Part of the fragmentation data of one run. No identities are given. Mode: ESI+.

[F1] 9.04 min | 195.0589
peak_mz,Relative %
138.028,100
195.059,37
110.029,23
107.032,5
123.003,5
151.071,5
83.012,4

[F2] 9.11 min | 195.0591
peak_mz,Relative %
138.030,100
195.060,21
110.030,17
123.003,15
108.997,8
107.029,7
71.930,4

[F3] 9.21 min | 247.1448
peak_mz,Relative %
124.048,100
148.054,23
107.924,19
107.017,18
184.860,18
80.899,8
104.949,8
125.048,8
165.079,8
162.965,5

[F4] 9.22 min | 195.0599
peak_mz,Relative %
138.029,100
195.059,28
110.029,27
123.003,11
139.033,7
83.012,6

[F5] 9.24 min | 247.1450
peak_mz,Relative %
124.047,100
148.051,19
184.857,10
149.054,5
165.083,5

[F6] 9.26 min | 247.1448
peak_mz,Relative %
124.047,100
148.052,21
107.017,13
165.080,11
245.107,6
83.010,5
149.051,5
125.047,4
122.021,4
200.080,4

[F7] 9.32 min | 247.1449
peak_mz,Relative %
124.047,100
148.053,17
125.048,12
107.016,11
80.899,6
165.079,5

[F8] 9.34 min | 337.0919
peak_mz,Relative %
104.949,100
186.967,32
172.947,12
90.930,12
184.860,7
175.002,7
254.961,7
105.953,5

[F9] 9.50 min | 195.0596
peak_mz,Relative %
138.029,100
195.059,24
110.029,21
123.003,12
150.934,10
132.922,8
83.012,6
139.032,4

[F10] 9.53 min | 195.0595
peak_mz,Relative %
138.029,100
195.060,35
110.029,22
123.003,12
150.934,8
83.012,6
132.921,6
139.032,6
108.997,4

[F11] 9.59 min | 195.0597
peak_mz,Relative %
138.029,100
195.060,29
110.029,23
150.934,18
132.921,16
123.003,13
83.012,6
139.032,5

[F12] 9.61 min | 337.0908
peak_mz,Relative %
292.970,100
98.931,40
274.955,39
116.946,26
337.092,24
256.944,20
288.899,18
252.951,17
134.958,12
152.974,11

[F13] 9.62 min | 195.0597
peak_mz,Relative %
138.029,100
195.060,28
150.934,22
110.029,22
132.920,19
123.003,12
90.901,6
83.012,5
139.032,5
142.918,5

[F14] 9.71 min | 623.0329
peak_mz,Relative %
623.033,100
540.003,90
477.983,30
558.015,30
475.988,20
455.981,17
393.962,13
415.963,12
413.967,11
331.938,11

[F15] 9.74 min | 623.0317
peak_mz,Relative %
623.031,100
540.003,81
477.981,28
558.015,28
393.961,16
475.989,15
455.980,14
413.969,12
415.964,9
331.939,9

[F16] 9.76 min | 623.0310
peak_mz,Relative %
623.031,100
540.002,78
477.984,33
558.015,31
393.960,17
475.987,16
455.980,14
415.962,13
413.969,12
541.004,9

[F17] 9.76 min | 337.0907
peak_mz,Relative %
292.967,100
98.931,60
274.955,46
116.945,37
195.059,31
256.944,29
337.092,29
134.958,27
252.951,25
250.955,14

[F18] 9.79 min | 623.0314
peak_mz,Relative %
623.031,100
540.002,87
558.013,29
477.983,27
455.979,16
475.989,15
393.960,14
415.963,12
413.967,12
331.940,8

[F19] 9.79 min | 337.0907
peak_mz,Relative %
292.971,100
98.930,83
274.955,58
195.058,41
116.945,32
337.090,31
234.936,27
252.950,26
256.943,20
152.972,16

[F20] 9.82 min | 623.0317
peak_mz,Relative %
623.032,100
540.002,86
558.014,29
477.983,29
475.987,17
393.959,15
455.980,14
415.963,11
413.967,10
541.008,9

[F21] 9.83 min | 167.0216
peak_mz,Relative %
123.976,100
111.014,78
107.932,68
136.013,58
149.042,57
148.039,51
123.050,49
149.071,44
138.039,43
124.995,40

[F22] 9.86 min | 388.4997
peak_mz,Relative %
195.060,100
250.955,18
240.884,15
138.032,12
210.946,11
222.944,11
214.927,11
130.964,10
302.976,9
285.012,9

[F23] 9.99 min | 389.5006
peak_mz,Relative %
195.059,100
248.922,15
196.063,12
311.052,11
222.942,10
250.956,10
329.061,10
116.946,9
194.987,9
98.931,7

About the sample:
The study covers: Paenibacillus peoriae KCTC 3763, Pseudomonas fluorescens
Acquired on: impact HD
Preparation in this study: Extraction with 50% methanol-water; UPLC with Kinetex 1.7 um C18 column (50x2.1 mm); Bruker Maxis Impact Q-TOF, ESI positive mode, MS/MS.
Study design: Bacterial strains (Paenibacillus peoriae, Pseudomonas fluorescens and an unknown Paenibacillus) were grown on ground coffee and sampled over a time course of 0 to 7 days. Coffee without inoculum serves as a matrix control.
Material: ground coffee culture extract
Extract: 50% methanol in water
Time: day 4
Study: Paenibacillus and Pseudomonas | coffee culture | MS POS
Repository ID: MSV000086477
